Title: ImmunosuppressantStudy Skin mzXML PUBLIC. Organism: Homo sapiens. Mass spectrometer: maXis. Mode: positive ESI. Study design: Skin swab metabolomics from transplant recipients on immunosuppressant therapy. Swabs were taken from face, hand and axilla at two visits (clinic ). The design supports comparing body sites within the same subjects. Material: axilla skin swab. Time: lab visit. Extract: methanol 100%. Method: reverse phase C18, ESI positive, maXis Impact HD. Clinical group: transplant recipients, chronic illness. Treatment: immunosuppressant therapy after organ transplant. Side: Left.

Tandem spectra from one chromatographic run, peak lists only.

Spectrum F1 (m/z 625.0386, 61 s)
393.971  5, 455.988  4, 477.989  8, 540.006  18, 541.010  5, 558.015  5
622.028  100, 623.031  33

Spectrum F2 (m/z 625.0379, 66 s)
393.972  5, 413.975  4, 415.972  4, 475.994  4, 477.991  8, 540.006  19
541.007  6, 558.016  6, 622.028  100, 623.032  37

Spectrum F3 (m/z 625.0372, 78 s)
393.971  6, 455.988  4, 475.994  4, 477.989  10, 540.006  16, 541.009  5
558.018  6, 622.028  100, 623.032  35

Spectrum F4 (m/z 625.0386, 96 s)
393.972  5, 455.987  4, 475.992  6, 477.989  7, 540.005  17, 541.005  6
558.015  5, 622.028  100, 623.031  34

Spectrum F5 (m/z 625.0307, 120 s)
393.971  7, 413.976  4, 455.988  4, 475.991  5, 477.987  7, 540.004  12
541.009  4, 558.017  5, 622.029  100, 623.032  32

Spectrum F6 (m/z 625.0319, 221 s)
393.970  6, 455.988  5, 475.993  4, 477.990  8, 540.007  19, 541.008  5
558.016  6, 622.029  100, 623.030  37

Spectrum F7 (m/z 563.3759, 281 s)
177.098  6, 283.050  5, 300.985  6, 309.089  6, 328.956  5, 334.214  6
361.216  5, 371.085  6, 390.943  7, 413.061  6, 415.181  6, 524.994  7
563.378  100

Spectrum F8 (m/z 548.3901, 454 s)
221.064  74, 256.135  76, 275.090  67, 279.194  63, 281.137  65, 298.344  100
313.213  61, 344.227  61, 359.236  74, 405.388  63, 417.250  57, 477.190  61
520.415  73, 546.464  59, 546.607  49

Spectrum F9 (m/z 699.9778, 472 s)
115.078  13, 117.092  15, 147.033  13, 175.131  26, 217.120  12, 226.950  12
233.163  13, 311.296  13, 332.927  13, 389.247  17, 414.281  12, 421.208  13
445.524  12, 488.321  15, 566.820  9, 698.462  20, 699.977  100

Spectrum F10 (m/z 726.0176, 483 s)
100.083  52, 112.072  48, 115.072  44, 117.088  50, 118.092  45, 175.135  100
213.107  47, 221.120  50, 233.168  59, 255.154  59, 313.201  32, 331.185  52
421.247  30, 429.278  61, 470.363  52, 587.539  30, 588.512  47, 621.417  39
684.449  45

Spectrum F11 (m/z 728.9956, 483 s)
117.090  21, 140.961  10, 175.135  8, 176.138  8, 205.119  9, 233.174  7
245.969  8, 291.221  6, 313.199  12, 314.194  8, 315.162  8, 320.862  13
321.161  9, 371.243  6, 389.263  9, 527.640  9, 587.551  12, 647.015  9
678.450  8, 725.841  8, 728.999  100

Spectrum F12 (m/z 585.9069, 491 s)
99.095  82, 111.046  100, 123.045  90, 157.125  72, 198.092  95, 211.088  95
237.106  85, 244.139  77, 265.163  77, 266.933  87, 282.173  77, 355.130  82
395.200  82, 583.388  100

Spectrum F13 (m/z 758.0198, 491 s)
107.047  9, 117.092  8, 157.105  9, 175.131  13, 176.138  9, 179.140  9
184.073  19, 186.109  7, 255.153  9, 275.909  8, 314.201  8, 331.205  9
357.890  7, 390.255  7, 408.895  7, 429.284  5, 447.304  7, 619.411  7
737.505  6, 756.510  13, 758.021  100

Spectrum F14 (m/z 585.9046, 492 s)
157.121  65, 183.052  63, 243.216  82, 266.094  69, 294.156  61, 357.870  49
411.247  100, 470.354  78, 558.008  45

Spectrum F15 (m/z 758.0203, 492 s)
117.092  17, 157.124  22, 175.139  16, 177.140  8, 195.949  10, 233.180  7
234.180  9, 291.218  13, 313.201  13, 321.915  11, 331.199  10, 408.066  13
429.311  10, 459.201  9, 487.327  6, 525.300  7, 564.397  6, 605.420  9
709.409  11, 727.220  10, 756.503  8, 758.018  100

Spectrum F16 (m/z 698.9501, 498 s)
87.042  23, 88.048  5, 117.093  10, 118.114  7, 125.094  8, 171.087  8
172.957  7, 185.117  8, 189.104  6, 200.121  11, 203.126  6, 254.859  6
261.170  6, 278.123  7, 310.330  7, 342.198  7, 371.236  5, 400.232  7
412.277  6, 414.281  7, 417.197  6, 417.237  10, 418.250  6, 427.156  7
457.248  7, 475.284  5, 533.335  6, 545.362  8, 559.490  5, 592.369  5
647.397  8, 649.416  5, 675.444  7, 675.957  10, 697.323  7, 698.950  100

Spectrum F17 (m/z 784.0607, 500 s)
117.069  77, 117.092  100, 118.094  71, 124.061  63, 140.069  58, 175.131  75
204.153  85, 213.104  63, 233.177  48, 255.153  71, 273.190  65, 291.212  44
293.232  62, 300.805  54, 327.257  62, 346.803  58, 388.357  58, 389.250  50
429.276  48, 545.343  42, 621.881  58, 679.449  38, 681.462  67, 720.480  56
737.459  67

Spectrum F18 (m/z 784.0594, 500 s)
117.092  62, 119.094  33, 124.089  30, 139.074  37, 157.129  57, 175.134  82
186.126  34, 233.039  29, 233.169  100, 234.173  31, 291.211  43, 313.214  33
320.859  19, 331.943  30, 372.242  21, 389.243  21, 429.284  19, 464.731  30
487.321  21, 735.484  31, 736.410  30, 738.489  22

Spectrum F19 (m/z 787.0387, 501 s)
87.044  10, 117.091  9, 118.094  8, 124.087  6, 151.013  13, 151.074  9
175.135  10, 184.086  7, 185.076  7, 197.118  8, 233.172  8, 251.190  7
255.161  12, 256.163  7, 259.121  8, 271.147  8, 300.903  8, 302.702  9
331.221  8, 346.118  9, 371.253  7, 390.247  8, 430.303  6, 447.286  12
487.324  10, 505.346  7, 611.359  7, 622.458  8, 678.352  10, 679.486  11
686.444  9, 735.484  8, 778.532  9, 784.059  8, 785.130  7, 787.041  100

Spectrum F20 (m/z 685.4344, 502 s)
89.056  6, 159.066  7, 225.076  7, 277.184  6, 284.811  6, 295.134  7
382.820  7, 389.316  6, 446.850  6, 683.551  4, 685.437  100

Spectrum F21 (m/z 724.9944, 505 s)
87.042  100, 99.099  17, 145.088  17, 175.132  19, 176.138  20, 194.208  19
203.126  28, 204.131  23, 256.190  19, 261.168  27, 283.000  18, 293.222  17
341.193  31, 348.727  17, 359.203  21, 430.897  18, 442.332  18, 487.327  19
549.187  18, 589.359  17, 591.379  22, 594.669  19, 607.409  22, 631.427  22
685.221  17, 685.432  27, 686.439  37, 704.423  18, 704.476  28

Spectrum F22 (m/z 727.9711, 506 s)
86.981  6, 87.046  14, 88.047  6, 119.101  8, 126.106  7, 153.051  7
170.031  7, 175.140  7, 190.031  8, 203.130  29, 215.167  6, 217.120  6
229.140  7, 239.239  7, 261.170  6, 297.888  6, 363.154  6, 385.944  6
417.242  8, 562.587  6, 579.715  6, 587.542  7, 590.844  6, 591.375  7
649.409  7, 685.440  14, 686.445  10, 687.448  10, 704.969  9, 706.125  6
708.413  6, 725.141  7, 725.486  6, 725.830  8, 726.172  8, 727.975  100

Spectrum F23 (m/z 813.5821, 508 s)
99.085  41, 117.090  100, 173.117  41, 175.135  78, 182.129  44, 185.060  45
186.128  58, 200.948  42, 213.113  48, 219.102  29, 233.174  63, 263.958  45
266.871  41, 269.997  42, 287.095  51, 288.237  51, 291.214  29, 313.203  41
315.271  41, 343.127  44, 346.944  41, 359.349  47, 389.254  41, 411.194  42
465.351  33, 487.332  32, 495.782  55, 523.376  44, 545.347  56, 560.915  44
563.378  38, 679.465  49, 746.501  41, 793.545  48, 795.532  47

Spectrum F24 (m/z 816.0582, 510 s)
87.977  9, 117.091  29, 119.099  9, 157.100  9, 175.132  14, 227.067  9
230.018  9, 233.175  9, 234.175  7, 241.097  9, 255.154  17, 256.158  9
291.216  7, 300.810  9, 313.198  11, 331.210  7, 332.218  9, 371.234  6
447.293  9, 461.927  9, 463.924  9, 505.321  11, 545.374  9, 563.383  8
587.460  9, 587.548  7, 625.806  9, 661.463  6, 679.431  9, 728.488  8
813.622  14, 814.545  7, 816.061  100

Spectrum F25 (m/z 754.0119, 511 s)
64.073  23, 87.044  100, 88.051  29, 117.093  31, 119.095  24, 147.120  29
192.107  31, 203.128  21, 227.125  24, 233.172  26, 261.029  21, 273.079  22
277.141  23, 279.184  21, 280.190  24, 309.100  25, 313.150  29, 321.129  23
341.198  19, 402.890  24, 428.919  23, 457.232  34, 475.272  24, 533.281  19
573.354  20, 591.365  23, 690.440  31, 754.012  25

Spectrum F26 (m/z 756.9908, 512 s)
87.044  26, 90.983  7, 159.121  7, 197.116  8, 203.126  24, 215.118  8
233.182  7, 244.937  8, 246.139  6, 263.958  7, 265.140  7, 277.161  6
287.183  7, 311.155  9, 317.237  7, 319.212  7, 359.193  7, 399.238  12
400.073  7, 418.251  9, 533.335  8, 534.170  6, 569.504  8, 591.383  6
672.601  6, 733.483  6, 733.988  7, 755.019  6, 756.994  100

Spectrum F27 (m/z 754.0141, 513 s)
87.043  100, 115.079  17, 175.134  23, 184.889  15, 191.015  19, 203.127  28
206.090  15, 255.166  15, 261.171  27, 274.050  19, 293.235  17, 313.197  23
319.220  22, 359.200  19, 371.823  15, 415.231  17, 417.245  25, 428.276  15
473.259  17, 515.306  16, 533.298  15, 585.355  16, 591.385  19, 631.408  15
649.410  20, 705.437  22, 707.456  17, 733.476  21, 733.959  19, 733.999  17
738.389  15

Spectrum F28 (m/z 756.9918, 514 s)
87.043  17, 107.084  6, 113.030  5, 145.086  7, 173.135  5, 203.126  8
215.068  6, 237.127  6, 255.165  5, 286.835  5, 308.837  5, 309.265  5
327.001  6, 341.190  6, 342.187  5, 343.127  5, 360.205  5, 368.138  5
381.279  5, 472.702  5, 487.346  6, 499.224  5, 705.492  6, 733.499  6
733.993  8, 734.191  6, 734.493  5, 748.636  5, 754.024  5, 754.839  5
756.991  100

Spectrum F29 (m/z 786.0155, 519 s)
61.010  7, 87.043  19, 175.137  8, 202.036  8, 203.130  12, 255.148  7
257.163  7, 258.144  8, 261.170  6, 293.143  9, 295.182  8, 297.871  10
314.159  9, 355.385  8, 417.250  11, 417.313  11, 475.287  17, 505.155  8
533.333  7, 559.518  17, 560.514  8, 561.359  7, 628.644  7, 690.445  8
728.068  7, 728.316  7, 769.699  8, 783.525  8, 784.032  6, 786.014  100

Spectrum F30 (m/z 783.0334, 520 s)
87.043  54, 99.078  21, 145.085  22, 175.140  21, 184.079  18, 184.886  22
203.128  100, 204.132  21, 229.137  14, 233.176  14, 255.155  24, 261.169  27
317.893  14, 354.282  13, 359.194  19, 393.365  14, 397.416  13, 417.243  17
475.291  32, 515.317  14, 540.411  15, 591.364  15, 707.452  25, 727.654  14

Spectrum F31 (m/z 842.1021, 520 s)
88.044  26, 99.083  28, 115.078  43, 117.087  46, 140.066  28, 140.966  29
156.041  33, 168.040  33, 173.116  31, 175.134  100, 176.132  53, 215.144  32
232.972  27, 233.173  73, 246.007  27, 255.161  37, 275.057  26, 291.186  30
291.215  54, 303.073  26, 387.247  29, 389.259  51, 417.803  30, 429.288  29
447.303  28, 480.187  26, 505.330  26, 560.518  29, 563.370  32, 564.383  28
621.420  42, 661.640  32, 679.466  27, 719.491  47, 766.620  29, 795.552  29

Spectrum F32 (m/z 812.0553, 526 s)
87.042  100, 117.092  38, 149.098  18, 166.127  24, 175.117  18, 192.201  19
200.123  26, 203.128  65, 229.144  37, 233.030  18, 233.180  59, 252.942  19
261.167  30, 264.126  21, 271.150  17, 284.268  22, 287.186  19, 291.217  20
293.200  21, 295.903  22, 319.217  24, 341.189  24, 359.204  30, 372.239  18
417.246  29, 429.223  18, 439.200  18, 466.807  19, 475.279  25, 545.343  18
545.385  18, 698.741  19, 791.538  20, 792.014  21, 805.545  25, 812.062  24

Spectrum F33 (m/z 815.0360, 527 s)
87.042  21, 125.132  6, 185.890  5, 200.122  6, 203.129  22, 205.130  5
221.137  6, 229.143  5, 261.171  8, 269.866  6, 279.237  5, 283.151  6
295.892  5, 317.875  5, 329.155  5, 340.149  6, 341.197  8, 346.796  6
399.229  5, 411.449  5, 417.238  6, 512.928  5, 591.360  5, 615.556  5
689.408  7, 707.457  10, 746.497  5, 747.465  5, 812.211  6, 815.035  100

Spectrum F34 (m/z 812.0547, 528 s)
72.967  27, 81.033  22, 87.041  50, 88.046  29, 115.081  20, 118.092  38
151.084  21, 153.043  22, 157.120  37, 175.134  37, 176.142  35, 203.127  100
233.176  60, 252.907  25, 261.163  48, 262.167  48, 273.207  21, 284.718  23
319.215  37, 331.243  22, 341.199  42, 359.205  35, 399.235  48, 417.248  31
475.247  24, 515.321  28, 534.331  21, 538.339  22, 589.354  28, 591.387  24
707.453  31, 733.964  20, 765.499  31, 777.567  21

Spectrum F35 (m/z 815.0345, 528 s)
87.043  15, 88.046  4, 177.112  4, 200.119  7, 203.131  11, 229.143  4
233.172  7, 255.156  4, 275.142  4, 284.829  4, 342.769  4, 362.785  3
377.249  4, 401.009  3, 415.242  4, 417.245  6, 418.255  4, 483.059  3
515.323  3, 531.347  4, 533.331  7, 543.976  3, 591.360  4, 603.406  4
649.411  7, 708.453  7, 719.501  4, 783.591  5, 797.499  5, 812.551  4
813.067  3, 815.034  100

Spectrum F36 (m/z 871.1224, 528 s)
87.044  20, 115.072  19, 117.091  100, 132.104  19, 157.098  20, 174.122  19
175.134  84, 186.126  24, 233.173  47, 244.167  25, 283.013  18, 291.216  19
292.220  27, 295.894  19, 302.220  21, 313.194  26, 331.209  27, 331.892  20
351.264  18, 371.224  22, 390.259  33, 418.809  20, 421.879  19, 429.287  19
430.298  21, 518.944  19, 545.365  19, 546.357  34, 553.141  17, 563.438  21
580.808  20, 603.398  19, 679.474  22, 738.505  30, 766.515  22, 803.545  18

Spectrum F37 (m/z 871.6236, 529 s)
44.987  25, 117.092  100, 142.001  23, 155.182  21, 175.134  68, 186.127  18
193.196  23, 212.979  23, 233.175  84, 291.221  20, 313.204  29, 331.211  59
372.237  23, 389.243  22, 417.827  24, 447.282  19, 451.297  23, 467.185  25
468.965  23, 476.277  26, 505.342  21, 545.357  37, 559.503  28, 565.376  27
596.934  22, 621.444  25, 795.553  27, 866.242  26, 868.621  19, 871.618  33

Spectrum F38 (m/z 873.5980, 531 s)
99.077  6, 109.101  8, 111.853  8, 117.092  17, 139.074  6, 147.012  6
175.133  13, 197.076  7, 198.121  6, 208.104  6, 215.167  6, 233.174  16
273.184  7, 301.183  8, 313.203  7, 326.803  7, 387.245  6, 389.257  15
422.919  7, 447.292  6, 487.321  6, 529.884  8, 564.392  8, 567.106  7
615.575  6, 621.409  7, 679.462  7, 701.523  8, 769.026  6, 835.548  8
837.564  10, 853.591  6, 856.989  6, 857.951  7, 871.145  6, 873.599  100

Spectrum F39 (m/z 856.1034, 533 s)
87.035  100, 98.067  49, 109.101  50, 117.094  68, 173.153  46, 175.133  32
176.140  42, 197.115  44, 203.126  42, 206.985  53, 223.100  50, 226.042  46
234.183  42, 256.154  43, 258.163  76, 261.105  42, 269.250  44, 273.213  46
285.141  50, 291.213  32, 295.908  43, 331.192  46, 341.197  40, 359.780  43
371.236  43, 417.240  39, 456.073  43, 457.260  46, 468.882  46, 515.321  42
603.412  35, 705.447  53, 710.151  47, 792.529  46, 829.543  58, 853.605  44

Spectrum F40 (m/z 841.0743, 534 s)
87.044  100, 115.070  23, 117.094  31, 145.088  22, 176.135  21, 186.127  27
193.090  21, 200.119  31, 203.128  73, 221.141  30, 233.173  43, 258.166  21
261.170  34, 277.157  20, 279.187  20, 285.798  21, 319.214  32, 341.191  28
362.796  22, 380.255  18, 400.239  18, 407.298  20, 417.247  43, 418.242  35
457.276  18, 475.283  47, 479.934  19, 505.333  18, 626.891  23, 707.448  25
821.051  21, 822.526  19, 824.549  32, 838.589  19
